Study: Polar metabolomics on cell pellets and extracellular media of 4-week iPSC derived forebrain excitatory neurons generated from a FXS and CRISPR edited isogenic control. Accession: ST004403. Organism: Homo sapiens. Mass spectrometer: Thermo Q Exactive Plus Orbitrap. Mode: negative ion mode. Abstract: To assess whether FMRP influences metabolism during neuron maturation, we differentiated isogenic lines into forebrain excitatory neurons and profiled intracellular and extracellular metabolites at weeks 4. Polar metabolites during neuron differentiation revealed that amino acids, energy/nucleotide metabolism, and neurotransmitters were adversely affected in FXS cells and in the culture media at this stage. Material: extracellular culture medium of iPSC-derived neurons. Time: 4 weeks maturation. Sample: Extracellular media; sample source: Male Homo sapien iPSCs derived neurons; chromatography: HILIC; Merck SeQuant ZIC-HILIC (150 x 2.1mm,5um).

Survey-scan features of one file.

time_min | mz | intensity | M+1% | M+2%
2.40 | 207.012 | 1.6e5 | - | -
2.40 | 172.070 | 1.3e5 | - | -
2.40 | 212.057 | 1.3e5 | - | -
2.40 | 189.041 | 1.3e5 | - | -
2.40 | 218.068 | 1.2e5 | - | -
2.40 | 148.062 | 1.2e5 | - | -
2.40 | 149.054 | 1.1e5 | - | -
2.40 | 192.077 | 9.2e4 | - | -
2.40 | 127.075 | 8.5e4 | - | -
2.40 | 124.059 | 8.4e4 | - | -
2.40 | 119.043 | 8.4e4 | - | -
2.40 | 350.028 | 1.3e5 | - | -
2.40 | 226.073 | 1.2e5 | - | -
2.42 | 215.093 | 1.3e5 | - | -
2.42 | 482.070 | 1.3e5 | 18 | -
2.42 | 133.065 | 1.1e5 | - | -
2.42 | 154.086 | 1.0e5 | - | -
2.43 | 447.130 | 9.3e4 | 23 | -
2.45 | 213.963 | 7.1e5 | - | -
2.45 | 182.045 | 6.8e5 | - | -
2.45 | 186.113 | 6.3e5 | - | -
2.45 | 273.125 | 4.7e5 | 15 | -
2.45 | 458.145 | 2.4e5 | 19 | -
2.45 | 163.039 | 2.0e5 | - | -
2.45 | 138.055 | 1.3e5 | - | -
2.45 | 123.044 | 1.1e5 | - | -
2.45 | 285.127 | 1.1e5 | 21 | -
2.47 | 101.060 | 8.0e5 | - | -
2.47 | 236.093 | 3.6e5 | 10 | -
2.47 | 85.065 | 2.9e5 | - | -
2.47 | 162.893 | 2.4e5 | - | -
2.47 | 157.086 | 2.1e5 | - | -
2.47 | 508.122 | 1.8e5 | 27 | -
2.47 | 207.545 | 1.7e5 | - | -
2.47 | 116.079 | 1.5e5 | - | -
2.47 | 300.182 | 1.3e5 | - | -
2.47 | 213.186 | 1.1e5 | - | -
2.50 | 118.903 | 5.2e5 | - | -
2.50 | 885.236 | 1.8e5 | 45 | -
2.50 | 202.108 | 1.8e5 | - | -
2.50 | 128.071 | 1.6e5 | - | -
2.50 | 103.039 | 9.8e4 | - | -
2.52 | 172.051 | 1.0e5 | - | -
2.54 | 116.906 | 5.3e5 | - | -
2.54 | 117.020 | 1.7e5 | - | -
2.54 | 97.003 | 1.2e5 | - | -
2.54 | 146.024 | 1.2e5 | - | -
2.54 | 117.055 | 1.0e5 | - | -
2.54 | 168.041 | 9.9e4 | - | -
2.54 | 164.890 | 9.2e4 | - | -
2.57 | 160.896 | 1.7e5 | - | -
2.57 | 572.086 | 1.7e5 | 20 | -
2.57 | 88.577 | 1.0e5 | - | -
2.59 | 120.900 | 1.9e5 | - | -
2.59 | 398.036 | 1.2e5 | - | -
2.59 | 129.045 | 1.1e5 | - | -
2.59 | 398.130 | 1.1e5 | - | -
2.59 | 165.055 | 1.1e5 | - | -
2.59 | 78.957 | 1.0e5 | - | -
2.60 | 398.060 | 4.4e5 | - | -
2.60 | 398.138 | 1.0e5 | - | -
2.60 | 398.045 | 8.4e4 | - | -
2.62 | 93.033 | 5.4e5 | - | -
2.62 | 134.006 | 1.6e5 | - | -
2.64 | 498.013 | 1.9e5 | - | -
2.64 | 88.577 | 1.4e5 | - | -
2.64 | 99.522 | 1.4e5 | - | -
2.64 | 198.539 | 1.3e5 | - | -
2.64 | 397.832 | 1.0e5 | - | -
2.66 | 420.069 | 7.3e5 | - | -
2.66 | 131.070 | 3.6e5 | - | -
2.66 | 180.033 | 1.7e5 | - | -
2.69 | 421.073 | 1.1e5 | - | -
2.71 | 398.109 | 2.7e5 | - | -
2.71 | 736.230 | 1.2e5 | - | -
2.71 | 149.000 | 9.3e4 | - | -
2.71 | 371.060 | 2.6e5 | 21 | -
2.76 | 91.021 | 4.1e5 | - | -
2.76 | 84.027 | 1.2e5 | - | -
2.78 | 336.132 | 5.9e5 | 16 | -
2.78 | 205.092 | 3.4e5 | - | -
2.78 | 819.165 | 1.5e5 | 33 | -
2.78 | 93.044 | 9.3e4 | - | -
2.78 | 106.048 | 8.7e4 | - | -
2.81 | 399.126 | 1.5e5 | 19 | -
2.83 | 735.227 | 3.8e5 | - | -
2.83 | 372.108 | 1.0e5 | - | -
2.88 | 94.003 | 3.3e5 | - | -
2.88 | 184.097 | 1.8e5 | - | -
2.88 | 117.019 | 1.6e5 | - | -
2.88 | 76.987 | 1.5e5 | - | -
2.88 | 79.029 | 1.1e5 | - | -
2.88 | 398.036 | 9.8e4 | - | -
2.88 | 72.992 | 8.4e4 | - | -
2.93 | 89.023 | 7.6e5 | - | -
2.93 | 225.089 | 3.7e5 | - | -
2.93 | 228.089 | 3.0e5 | - | -
2.93 | 155.035 | 2.9e5 | - | -
2.93 | 117.019 | 2.6e5 | - | -
2.93 | 237.089 | 2.5e5 | - | -
2.93 | 224.094 | 1.7e5 | - | -
2.93 | 143.035 | 1.6e5 | - | -
2.93 | 255.100 | 1.6e5 | - | -
2.93 | 215.093 | 1.5e5 | - | -
2.93 | 223.073 | 1.4e5 | - | -
2.93 | 252.100 | 1.4e5 | - | -
2.93 | 229.084 | 1.4e5 | - | -
2.93 | 218.104 | 1.3e5 | - | -
2.93 | 117.045 | 1.3e5 | - | -
2.93 | 201.089 | 1.2e5 | - | -
2.93 | 197.083 | 1.2e5 | - | -
2.93 | 185.046 | 1.2e5 | - | -
2.93 | 218.068 | 1.2e5 | - | -
2.93 | 217.073 | 1.2e5 | - | -
2.93 | 240.089 | 1.2e5 | - | -
2.93 | 137.046 | 1.1e5 | - | -
2.93 | 149.071 | 1.1e5 | - | -
2.93 | 189.041 | 1.1e5 | - | -
2.93 | 207.088 | 1.1e5 | - | -
2.93 | 144.019 | 1.0e5 | - | -
2.93 | 213.078 | 1.0e5 | - | -
2.93 | 244.084 | 9.9e4 | - | -
2.93 | 154.061 | 9.8e4 | - | -
2.93 | 158.054 | 9.7e4 | - | -
2.93 | 267.100 | 9.2e4 | - | -
2.93 | 282.111 | 9.1e4 | - | -
2.93 | 187.081 | 9.0e4 | - | -
2.93 | 149.082 | 8.9e4 | - | -
2.93 | 170.072 | 8.8e4 | - | -
2.93 | 217.084 | 8.7e4 | - | -
2.93 | 152.082 | 8.7e4 | - | -
2.93 | 259.095 | 8.5e4 | - | -
2.93 | 222.078 | 8.5e4 | - | -
2.93 | 230.104 | 1.8e5 | - | -
2.93 | 239.105 | 1.7e5 | - | -
2.93 | 243.100 | 1.5e5 | - | -
2.93 | 242.105 | 1.5e5 | - | -
2.93 | 226.073 | 1.4e5 | - | -
2.93 | 251.105 | 1.2e5 | - | -
2.93 | 232.084 | 1.1e5 | - | -
2.93 | 257.116 | 1.1e5 | - | -
2.93 | 249.089 | 9.0e4 | - | -
2.95 | 226.109 | 1.1e5 | - | -
2.95 | 227.068 | 8.7e4 | - | -
3.00 | 124.062 | 2.5e5 | - | -
3.02 | 690.189 | 1.4e5 | 34 | -
3.07 | 353.032 | 1.0e5 | - | -
3.09 | 117.020 | 1.5e5 | - | -
3.09 | 97.003 | 9.2e4 | - | -
3.09 | 79.029 | 8.5e4 | - | -
3.12 | 176.020 | 6.9e5 | 24 | -
3.12 | 121.028 | 6.1e5 | - | -
3.12 | 752.144 | 5.4e5 | 46 | -
3.14 | 164.115 | 9.0e4 | - | -
3.16 | 107.037 | 1.5e5 | - | -
3.16 | 117.019 | 1.3e5 | - | -
3.16 | 82.945 | 1.1e5 | - | -
3.16 | 106.048 | 1.1e5 | - | -
3.19 | 190.054 | 2.4e5 | - | -
3.21 | 135.011 | 3.9e5 | - | -
3.21 | 243.068 | 1.2e5 | 24 | -
3.21 | 774.127 | 1.1e5 | - | -
3.21 | 99.044 | 9.5e4 | - | -
3.22 | 375.032 | 1.3e5 | - | -
3.24 | 126.935 | 6.3e5 | - | -
3.24 | 128.932 | 4.7e5 | - | -
3.26 | 117.020 | 2.1e5 | - | -
3.26 | 574.158 | 8.5e4 | - | -
3.29 | 460.062 | 1.3e5 | 16 | -
3.33 | 158.081 | 1.0e5 | - | -
3.36 | 117.019 | 2.9e5 | - | -
3.36 | 76.987 | 2.5e5 | - | -
3.36 | 123.030 | 9.5e4 | - | -
3.36 | 119.035 | 9.4e4 | - | -
3.36 | 192.077 | 8.9e4 | - | -
3.36 | 72.992 | 8.7e4 | - | -
3.36 | 120.032 | 8.6e4 | - | -
3.38 | 121.028 | 3.3e5 | - | -
3.38 | 176.038 | 3.0e5 | - | -
3.40 | 202.050 | 1.6e5 | - | -
3.40 | 139.075 | 1.2e5 | - | -
3.40 | 186.113 | 9.1e4 | - | -
3.43 | 122.966 | 8.4e4 | - | -
3.48 | 99.008 | 1.1e5 | - | -
3.52 | 117.020 | 2.0e5 | - | -
3.57 | 116.927 | 2.2e5 | - | -
3.57 | 206.046 | 9.6e4 | - | -
3.60 | 80.964 | 5.7e5 | - | -
3.60 | 117.020 | 4.4e5 | - | -
3.60 | 203.001 | 3.1e5 | - | -
3.60 | 151.061 | 3.1e5 | - | -
3.60 | 106.048 | 2.1e5 | - | -
3.60 | 263.077 | 1.9e5 | 5 | -
3.60 | 230.068 | 1.8e5 | - | -
3.60 | 222.078 | 1.7e5 | - | -
3.60 | 190.081 | 1.4e5 | - | -
3.60 | 271.095 | 1.4e5 | - | -
3.60 | 110.071 | 1.3e5 | - | -
3.60 | 216.052 | 1.2e5 | - | -
3.60 | 129.045 | 1.2e5 | - | -
3.60 | 106.043 | 1.2e5 | - | -
3.60 | 231.089 | 1.1e5 | - | -
3.60 | 130.050 | 9.8e4 | - | -
3.60 | 188.046 | 9.7e4 | - | -
3.60 | 280.096 | 9.4e4 | - | -
3.60 | 245.079 | 9.1e4 | - | -
3.60 | 145.059 | 9.0e4 | - | -
3.60 | 271.132 | 9.0e4 | - | -
3.62 | 102.055 | 1.5e5 | - | -
3.64 | 133.991 | 1.5e5 | - | -
3.64 | 248.998 | 9.1e4 | - | -
3.67 | 150.055 | 5.8e5 | - | -
3.69 | 239.140 | 1.6e5 | - | -
3.70 | 345.127 | 1.3e5 | 15 | -
3.72 | 106.036 | 1.5e5 | - | -
3.72 | 106.044 | 1.5e5 | - | -
3.72 | 112.003 | 1.3e5 | - | -
3.72 | 93.027 | 1.0e5 | - | -
3.72 | 96.032 | 1.0e5 | - | -
3.72 | 160.087 | 9.7e4 | - | -
3.72 | 147.075 | 9.2e4 | - | -
3.72 | 128.071 | 9.0e4 | - | -
3.72 | 233.068 | 8.8e4 | - | -
3.74 | 224.104 | 3.8e5 | - | -
3.74 | 144.066 | 3.6e5 | - | -
3.74 | 138.055 | 1.7e5 | - | -
3.74 | 155.070 | 1.0e5 | - | -
3.74 | 194.905 | 9.8e4 | - | -
3.79 | 158.046 | 7.0e5 | - | -
3.79 | 214.073 | 6.6e5 | - | -
3.79 | 152.046 | 6.1e5 | - | -
3.79 | 155.035 | 5.9e5 | - | -
3.79 | 119.060 | 5.5e5 | - | -
3.79 | 188.057 | 5.4e5 | - | -
3.79 | 151.050 | 4.5e5 | - | -
3.79 | 178.061 | 4.3e5 | - | -
3.79 | 94.029 | 4.0e5 | - | -
3.79 | 182.047 | 3.5e5 | - | -
3.79 | 179.057 | 3.5e5 | - | -
3.79 | 199.062 | 3.3e5 | - | -
3.79 | 172.051 | 3.2e5 | - | -
3.79 | 143.035 | 3.0e5 | - | -
3.79 | 115.029 | 2.9e5 | - | -
3.79 | 212.057 | 2.8e5 | - | -
3.79 | 149.035 | 2.8e5 | - | -
3.79 | 201.089 | 2.6e5 | - | -
3.79 | 180.077 | 2.4e5 | - | -
3.79 | 153.030 | 2.4e5 | - | -
3.79 | 149.082 | 2.3e5 | - | -
3.79 | 146.046 | 2.2e5 | - | -
3.79 | 93.045 | 2.2e5 | - | -
3.79 | 154.061 | 2.0e5 | - | -
3.79 | 221.104 | 1.9e5 | - | -
3.79 | 187.073 | 1.7e5 | - | -
3.79 | 178.073 | 1.6e5 | - | -
3.79 | 170.072 | 1.5e5 | - | -
3.79 | 155.045 | 1.4e5 | - | -
3.79 | 197.057 | 1.4e5 | - | -
3.79 | 139.014 | 1.4e5 | - | -
3.79 | 84.044 | 1.3e5 | - | -
3.79 | 206.068 | 1.3e5 | - | -
3.79 | 192.088 | 1.2e5 | - | -
3.79 | 129.045 | 1.2e5 | - | -
3.79 | 192.041 | 1.1e5 | - | -
3.79 | 238.109 | 1.0e5 | - | -
3.79 | 217.109 | 1.0e5 | - | -
3.79 | 236.094 | 9.9e4 | - | -
3.79 | 265.085 | 9.7e4 | - | -
3.79 | 269.080 | 9.1e4 | - | -
3.79 | 253.121 | 1.1e5 | - | -
3.81 | 216.089 | 8.1e5 | - | -
3.81 | 135.055 | 8.0e5 | - | -
3.81 | 184.062 | 7.7e5 | - | -
3.81 | 185.083 | 7.7e5 | - | -
3.81 | 97.039 | 7.5e5 | - | -
3.81 | 164.046 | 7.5e5 | - | -
3.81 | 165.077 | 7.5e5 | - | -
3.81 | 161.082 | 7.4e5 | - | -
3.81 | 135.030 | 7.4e5 | - | -
3.81 | 190.073 | 7.4e5 | - | -
3.81 | 200.094 | 7.3e5 | - | -
3.81 | 117.020 | 7.2e5 | - | -
3.81 | 138.030 | 7.0e5 | - | -
3.81 | 225.089 | 7.0e5 | 13 | 14
3.81 | 76.003 | 6.9e5 | - | -
3.81 | 120.019 | 6.8e5 | - | -
3.81 | 150.030 | 6.8e5 | - | -
3.81 | 134.071 | 6.7e5 | - | -
3.81 | 123.019 | 6.6e5 | - | -
3.81 | 94.003 | 6.6e5 | - | -
3.81 | 89.013 | 6.5e5 | - | -
3.81 | 156.056 | 6.4e5 | - | -
3.81 | 212.094 | 6.1e5 | - | -
3.81 | 96.008 | 6.1e5 | - | -
3.81 | 201.078 | 5.7e5 | - | -
3.81 | 174.067 | 5.6e5 | - | -
3.81 | 158.071 | 5.5e5 | - | -
3.81 | 158.035 | 5.5e5 | - | -
3.81 | 203.093 | 5.4e5 | - | -
3.81 | 196.062 | 5.4e5 | - | -
3.81 | 76.987 | 5.4e5 | - | -
3.81 | 147.030 | 5.4e5 | - | -
3.81 | 164.082 | 5.4e5 | - | -
3.81 | 191.057 | 5.4e5 | - | -
3.81 | 139.050 | 5.3e5 | - | -
3.81 | 191.093 | 5.2e5 | - | -
3.81 | 166.061 | 5.2e5 | - | -
3.81 | 135.067 | 5.2e5 | - | -
3.81 | 162.078 | 5.1e5 | - | -
3.81 | 228.089 | 5.0e5 | - | -
3.81 | 100.039 | 5.0e5 | - | -
3.81 | 159.030 | 5.0e5 | - | -
3.81 | 142.040 | 4.8e5 | - | -
3.81 | 169.051 | 4.8e5 | - | -
3.81 | 151.062 | 4.7e5 | - | -
3.81 | 237.089 | 4.6e5 | 5 | 3
3.81 | 239.105 | 4.5e5 | - | -
3.81 | 200.057 | 4.5e5 | - | -
3.81 | 140.046 | 4.4e5 | - | -
3.81 | 127.050 | 4.4e5 | - | -
3.81 | 113.034 | 4.4e5 | - | -
3.81 | 211.073 | 4.3e5 | - | -
3.81 | 176.082 | 4.3e5 | - | -
3.81 | 199.073 | 4.2e5 | - | -
3.81 | 100.998 | 4.2e5 | - | -
3.81 | 176.046 | 4.1e5 | - | -
3.81 | 135.019 | 4.1e5 | - | -
3.81 | 166.050 | 4.0e5 | - | -
3.81 | 177.041 | 4.0e5 | - | -
3.81 | 98.035 | 4.0e5 | - | -
3.81 | 205.073 | 3.9e5 | - | -
3.81 | 73.016 | 3.9e5 | - | -
3.81 | 104.024 | 3.9e5 | - | -
3.81 | 162.030 | 3.8e5 | - | -
3.81 | 160.062 | 3.7e5 | - | -
3.81 | 241.084 | 3.6e5 | 4 | -
3.81 | 193.072 | 3.5e5 | - | -
3.81 | 110.024 | 3.5e5 | - | -
3.81 | 230.105 | 3.4e5 | - | -
3.81 | 115.014 | 3.4e5 | - | -
3.81 | 218.104 | 3.3e5 | - | -
3.81 | 224.094 | 3.3e5 | 4 | 28
3.81 | 97.003 | 3.3e5 | - | -
3.81 | 226.073 | 3.3e5 | 4 | 3
3.81 | 203.057 | 3.2e5 | - | -
3.81 | 170.046 | 3.2e5 | - | -
3.81 | 176.057 | 3.2e5 | - | -
3.81 | 255.100 | 3.2e5 | 24 | -
3.81 | 115.050 | 3.2e5 | - | -
3.81 | 243.100 | 3.1e5 | 20 | 7
3.81 | 137.046 | 3.1e5 | - | -
3.81 | 185.046 | 3.1e5 | - | -
3.81 | 227.104 | 3.1e5 | - | -
3.81 | 218.068 | 3.0e5 | - | -
3.81 | 117.045 | 2.9e5 | - | -
3.81 | 229.084 | 2.8e5 | 5 | -
3.81 | 223.074 | 2.8e5 | - | -
3.81 | 95.060 | 2.8e5 | - | -
3.81 | 227.068 | 2.7e5 | 4 | -
3.81 | 197.083 | 2.7e5 | - | -
3.81 | 79.029 | 2.7e5 | - | -
3.81 | 144.019 | 2.7e5 | - | -
3.81 | 240.089 | 2.7e5 | 4 | 5
3.81 | 242.105 | 2.6e5 | 7 | 24
3.81 | 213.078 | 2.6e5 | - | -
3.81 | 190.062 | 2.5e5 | - | -
3.81 | 100.003 | 2.5e5 | - | -
3.81 | 257.116 | 2.5e5 | 5 | -
3.81 | 217.073 | 2.4e5 | - | -
3.81 | 232.084 | 2.4e5 | - | -
3.81 | 108.032 | 2.3e5 | - | -
3.81 | 119.048 | 2.3e5 | - | -
3.81 | 219.088 | 2.3e5 | - | -
3.81 | 94.040 | 2.2e5 | - | -
3.81 | 116.034 | 2.2e5 | - | -
3.81 | 187.098 | 2.2e5 | - | -
3.81 | 252.101 | 2.2e5 | - | -
3.81 | 189.041 | 2.2e5 | - | -
3.81 | 125.071 | 2.1e5 | - | -
3.81 | 251.105 | 2.1e5 | - | -
3.81 | 126.019 | 2.1e5 | - | -
3.81 | 167.057 | 2.0e5 | - | -
3.81 | 220.084 | 2.0e5 | - | -
3.81 | 119.035 | 2.0e5 | - | -
3.81 | 215.104 | 2.0e5 | - | -
3.81 | 126.030 | 2.0e5 | - | -
3.81 | 137.071 | 2.0e5 | - | -
3.81 | 226.110 | 2.0e5 | - | -
3.81 | 266.116 | 2.0e5 | - | -
3.81 | 141.030 | 2.0e5 | - | -
3.81 | 253.085 | 2.0e5 | - | -
3.81 | 141.066 | 1.9e5 | - | -
3.81 | 84.019 | 1.9e5 | - | -
3.81 | 96.044 | 1.9e5 | - | -
3.81 | 192.077 | 1.8e5 | - | -
3.81 | 207.088 | 1.8e5 | - | -
3.81 | 269.116 | 1.8e5 | - | -
3.81 | 214.109 | 1.8e5 | - | -
3.81 | 244.084 | 1.8e5 | - | -
3.81 | 72.992 | 1.7e5 | - | -
